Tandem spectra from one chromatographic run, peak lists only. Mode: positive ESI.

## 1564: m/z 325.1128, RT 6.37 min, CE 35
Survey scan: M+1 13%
306.999 1791
289.049 10000
288.356 2461
271.055 2700
269.211 2189
268.167 9629
259.034 1545
163.103 1797
145.071 1240
127.150 1298

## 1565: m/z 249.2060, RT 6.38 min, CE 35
232.167 278
231.046 2568
213.099 376
203.098 228
175.007 759
173.081 10000
134.071 262
117.068 1200
115.095 3577
101.012 629

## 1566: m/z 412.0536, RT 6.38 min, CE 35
394.102 6191
393.217 7148
390.262 5044
381.304 7329
379.284 6763
352.217 4014
343.937 10000
323.162 4709
283.117 5283
267.241 4568

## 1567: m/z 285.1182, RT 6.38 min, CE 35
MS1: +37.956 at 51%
269.023 9668
267.290 3989
243.240 6543
225.167 4832
222.961 10000
197.190 4155
187.025 4434
147.085 4128
125.076 2354
87.035 2092

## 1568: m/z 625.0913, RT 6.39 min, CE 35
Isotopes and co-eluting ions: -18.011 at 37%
608.232 502
607.212 10000
593.304 1080
559.258 537
534.420 469
444.911 1273
413.316 5542
395.322 1648
381.208 978
340.054 746

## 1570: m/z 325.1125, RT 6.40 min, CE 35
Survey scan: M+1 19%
306.983 1721
288.834 5391
271.001 1503
269.261 1628
268.180 10000
259.122 615
252.895 512
163.001 833
145.040 672
127.147 773

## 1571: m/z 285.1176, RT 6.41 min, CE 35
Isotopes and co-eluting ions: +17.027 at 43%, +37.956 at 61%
269.109 10000
266.808 5757
243.174 5757
239.017 4863
225.119 4260
223.013 7002
213.266 3638
211.184 2830
197.155 7515
123.142 9111

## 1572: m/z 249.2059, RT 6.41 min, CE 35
230.990 2051
204.880 370
203.041 208
190.953 267
174.992 544
172.989 10000
134.099 379
117.074 1377
115.079 3669
100.947 479

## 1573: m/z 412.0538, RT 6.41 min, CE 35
393.367 8926
352.207 6875
344.159 10000
337.973 3296
324.820 3611
322.066 3066
313.310 3174
297.281 4055
266.275 3032
208.958 3154

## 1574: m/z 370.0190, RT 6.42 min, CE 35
351.947 9141
310.026 2917
296.333 440
289.975 2832
288.734 1990
279.926 10000
271.848 1261
249.960 526
241.149 1171
116.103 2390

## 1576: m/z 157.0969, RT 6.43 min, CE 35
140.077 3013
139.075 10000
129.104 2008
116.028 299
115.058 551
113.074 391
111.025 4807
101.034 277
95.106 482
84.924 354

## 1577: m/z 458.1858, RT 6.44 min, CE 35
440.081 9346
414.292 5190
398.165 8652
357.041 7686
354.903 3125
343.357 3267
338.059 4399
336.676 6675
310.023 10000
276.983 9185

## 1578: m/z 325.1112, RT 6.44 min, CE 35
306.978 734
288.956 742
269.197 1963
268.188 10000
258.846 201
212.156 313
162.957 204

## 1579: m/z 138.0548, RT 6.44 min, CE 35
120.090 7007
94.374 10000
92.091 2991

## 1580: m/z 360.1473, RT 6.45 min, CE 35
343.046 5044
342.393 1361
324.872 10000
306.681 986
289.059 1183
276.741 657
180.222 340
163.023 695
145.185 490
127.146 478

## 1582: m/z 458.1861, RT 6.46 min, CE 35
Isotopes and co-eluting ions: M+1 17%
440.087 2417
377.747 1967
296.105 8267
209.354 10000

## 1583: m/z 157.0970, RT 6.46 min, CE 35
147.969 560
140.052 2130
139.138 10000
129.120 1860
125.000 323
123.079 233
121.070 1851
115.082 560
111.045 6572
69.029 399

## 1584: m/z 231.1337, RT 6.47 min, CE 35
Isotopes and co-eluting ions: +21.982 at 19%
116.070 10000

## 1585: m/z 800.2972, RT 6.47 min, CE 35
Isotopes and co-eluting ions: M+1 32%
647.510 3738
519.102 10000
325.311 4253

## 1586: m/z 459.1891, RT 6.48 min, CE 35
423.115 10000
390.249 4712

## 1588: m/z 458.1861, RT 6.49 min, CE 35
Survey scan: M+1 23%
440.052 3765
421.969 6758
295.801 10000
278.463 6479

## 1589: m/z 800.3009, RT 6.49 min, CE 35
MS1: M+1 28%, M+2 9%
638.130 10000
429.071 6548
324.786 4531
296.197 2169
289.025 5586

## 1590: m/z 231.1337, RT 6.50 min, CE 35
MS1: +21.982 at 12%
116.089 10000

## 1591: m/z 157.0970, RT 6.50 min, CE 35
140.069 837
139.138 10000
129.109 2037
121.009 1127
115.154 423
111.082 4365
97.102 1466
95.092 398
81.105 410
69.066 428

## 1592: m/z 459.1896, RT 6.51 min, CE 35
442.887 10000

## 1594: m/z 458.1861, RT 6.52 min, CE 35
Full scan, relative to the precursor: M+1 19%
324.788 10000
295.388 1195
288.233 3811

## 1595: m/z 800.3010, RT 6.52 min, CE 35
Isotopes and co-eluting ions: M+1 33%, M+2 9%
773.281 4880
638.207 10000
589.669 8110
279.055 5728

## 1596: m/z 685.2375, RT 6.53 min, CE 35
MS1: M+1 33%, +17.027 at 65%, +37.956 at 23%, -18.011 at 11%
651.533 2025
604.152 2607
542.699 5679
523.073 3025
488.063 1538
473.232 1653
355.214 1342
341.965 4436
341.075 10000
325.121 5493

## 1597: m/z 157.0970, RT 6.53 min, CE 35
140.156 394
139.144 10000
125.142 220
116.094 278
115.012 552
95.127 822
83.046 303

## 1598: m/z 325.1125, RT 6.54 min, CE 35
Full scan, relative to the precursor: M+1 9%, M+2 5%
306.966 560
288.794 10000
270.984 2491
269.153 1060
268.180 5010
259.129 621
253.011 823
162.935 2131
145.044 1230
127.067 1181

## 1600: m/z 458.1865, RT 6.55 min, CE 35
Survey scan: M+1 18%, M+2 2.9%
323.870 845
296.036 10000
277.950 1077
252.743 897
174.218 482
134.074 4675

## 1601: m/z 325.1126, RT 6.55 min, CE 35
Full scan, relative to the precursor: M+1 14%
306.937 1128
288.949 10000
288.230 2408
270.964 3171
268.179 6943
258.956 1575
253.000 1103
162.909 2676
144.967 1864
127.097 1420

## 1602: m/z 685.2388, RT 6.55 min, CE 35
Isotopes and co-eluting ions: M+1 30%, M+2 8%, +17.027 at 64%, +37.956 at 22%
666.420 1655
505.616 1960
446.001 3162
430.049 10000
429.021 4951
355.933 1617
342.243 4478
341.391 6904
325.172 3994
268.225 1882

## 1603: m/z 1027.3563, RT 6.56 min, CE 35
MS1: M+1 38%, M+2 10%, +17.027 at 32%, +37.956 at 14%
900.494 8545
796.134 10000

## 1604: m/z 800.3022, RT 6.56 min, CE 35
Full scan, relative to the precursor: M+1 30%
740.843 10000

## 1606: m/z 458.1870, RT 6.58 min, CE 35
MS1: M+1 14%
441.360 1477
440.357 10000
397.740 4922
397.090 3096
346.184 2993
337.192 1565
307.147 4258
295.812 9702
278.134 5967
198.041 1964

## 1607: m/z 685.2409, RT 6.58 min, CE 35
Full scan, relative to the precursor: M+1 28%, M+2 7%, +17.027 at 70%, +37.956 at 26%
653.116 1935
626.412 1407
521.398 976
505.403 1261
430.000 9546
429.039 10000
356.185 2375
355.137 1835
342.078 4985
341.138 2856

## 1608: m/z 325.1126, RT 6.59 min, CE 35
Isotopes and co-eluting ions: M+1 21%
307.163 592
288.833 10000
271.028 2864
269.244 1209
268.180 6187
258.879 1316
253.087 904
162.947 2346
145.006 1285
127.150 956

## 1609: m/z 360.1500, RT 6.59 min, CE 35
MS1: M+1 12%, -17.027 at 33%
342.845 5059
342.153 1236
324.793 10000
306.733 1107
289.126 1142
276.744 527
198.155 304
180.124 679
162.992 493
145.125 412

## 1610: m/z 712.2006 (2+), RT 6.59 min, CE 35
738.941 2207
738.192 231
576.858 643
540.936 10000
396.954 334
369.931 2551
324.731 321
289.006 601

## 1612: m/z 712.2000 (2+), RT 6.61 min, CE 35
739.107 2068
738.454 371
576.992 512
540.960 10000
396.875 326
369.965 2881
324.996 216
289.000 728

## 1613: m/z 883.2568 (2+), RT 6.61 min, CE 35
865.133 2235
823.411 7061
803.077 2803
721.220 2057
711.955 10000
626.354 1531
411.678 3354
300.756 1225

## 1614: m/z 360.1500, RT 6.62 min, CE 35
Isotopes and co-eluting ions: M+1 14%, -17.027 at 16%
342.921 5991
342.147 1515
324.816 10000
324.004 1361
306.847 1131
288.897 1594
258.939 443
198.118 426
180.118 562
127.062 499

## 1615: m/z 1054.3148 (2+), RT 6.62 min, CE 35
1025.746 10000
965.424 3281
739.445 5420

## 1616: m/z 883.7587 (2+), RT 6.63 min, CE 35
738.936 230
712.023 10000
711.400 1102
577.129 243
542.256 243
541.111 6172
517.020 779
451.090 262
370.126 2018
324.813 239

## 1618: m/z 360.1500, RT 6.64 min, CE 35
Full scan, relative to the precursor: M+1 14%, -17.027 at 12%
342.899 5869
341.989 778
324.740 10000
306.877 827
288.983 1448
258.880 515
180.012 420
163.038 463
145.020 319
127.121 398

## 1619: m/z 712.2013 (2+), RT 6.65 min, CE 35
739.073 2195
576.989 467
541.652 230
540.934 10000
516.773 233
396.850 462
370.129 2001
369.457 596
324.764 254
288.969 784

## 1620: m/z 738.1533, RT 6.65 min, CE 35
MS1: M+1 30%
575.367 6143
516.118 2852
463.531 3540
455.739 7363
413.949 8467
395.962 10000
335.223 6084
306.052 5020
293.960 3430
275.935 2766

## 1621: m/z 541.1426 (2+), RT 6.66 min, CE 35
738.874 8320
737.016 1086
736.326 2100
576.896 2029
516.967 565
491.464 419
396.982 526
369.943 10000
324.841 538
288.907 3335

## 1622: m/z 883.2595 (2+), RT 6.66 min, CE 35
833.989 7202
777.225 2795
762.752 2012
743.361 10000
689.000 1842
641.097 4895
499.199 1835
438.890 3113
277.145 2944

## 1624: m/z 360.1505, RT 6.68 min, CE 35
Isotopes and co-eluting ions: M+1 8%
342.947 5684
342.083 1393
324.805 10000
324.103 1504
306.881 828
288.897 1567
258.758 415
180.040 564
163.057 619
127.118 418

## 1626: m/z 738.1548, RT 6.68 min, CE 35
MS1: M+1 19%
724.012 5933
723.092 6240
681.525 6895
667.953 10000
575.480 5186
527.631 5552
515.919 3281
395.885 7061
342.272 6909
306.117 2891

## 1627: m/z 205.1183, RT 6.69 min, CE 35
187.107 10000

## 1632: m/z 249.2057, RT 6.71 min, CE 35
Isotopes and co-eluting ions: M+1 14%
231.047 3723
221.053 603
205.044 1277
203.129 566
185.185 865
175.064 990
173.103 10000
117.063 1194
115.046 2939
86.067 802

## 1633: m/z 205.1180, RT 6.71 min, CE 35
188.056 362
187.092 10000
170.200 280

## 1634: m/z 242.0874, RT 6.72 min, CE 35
224.965 3425
224.118 10000
209.902 1210
206.783 1028
205.889 535
198.174 488
197.212 384
196.063 1175
189.021 1470
177.937 972

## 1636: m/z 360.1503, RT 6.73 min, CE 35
342.834 6636
341.958 1028
330.269 366
324.881 10000
323.814 583
306.908 539
289.021 1091
198.056 595
163.110 760
127.156 784

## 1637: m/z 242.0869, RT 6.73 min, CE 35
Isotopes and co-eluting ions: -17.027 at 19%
224.910 5181
224.064 10000
206.811 1489
205.947 439
188.945 1348
178.068 269

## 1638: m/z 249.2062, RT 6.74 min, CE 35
231.975 376
230.987 2360
205.079 593
203.112 460
185.166 388
175.027 901
173.012 10000
117.081 1091
114.978 3396
101.029 657

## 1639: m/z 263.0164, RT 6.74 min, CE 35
246.113 544
245.026 10000
228.134 913
226.988 1967
217.177 1061
203.155 604
187.090 711
185.095 815
148.180 707
134.016 479

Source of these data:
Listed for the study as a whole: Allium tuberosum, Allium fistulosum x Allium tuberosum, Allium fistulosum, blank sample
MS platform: LTQ-FT (Thermo Fisher Scientific)
Sample: tissue: leaf; cultivar: Nakamidori; organism: Allium fistulosum x Allium tuberosum
Study: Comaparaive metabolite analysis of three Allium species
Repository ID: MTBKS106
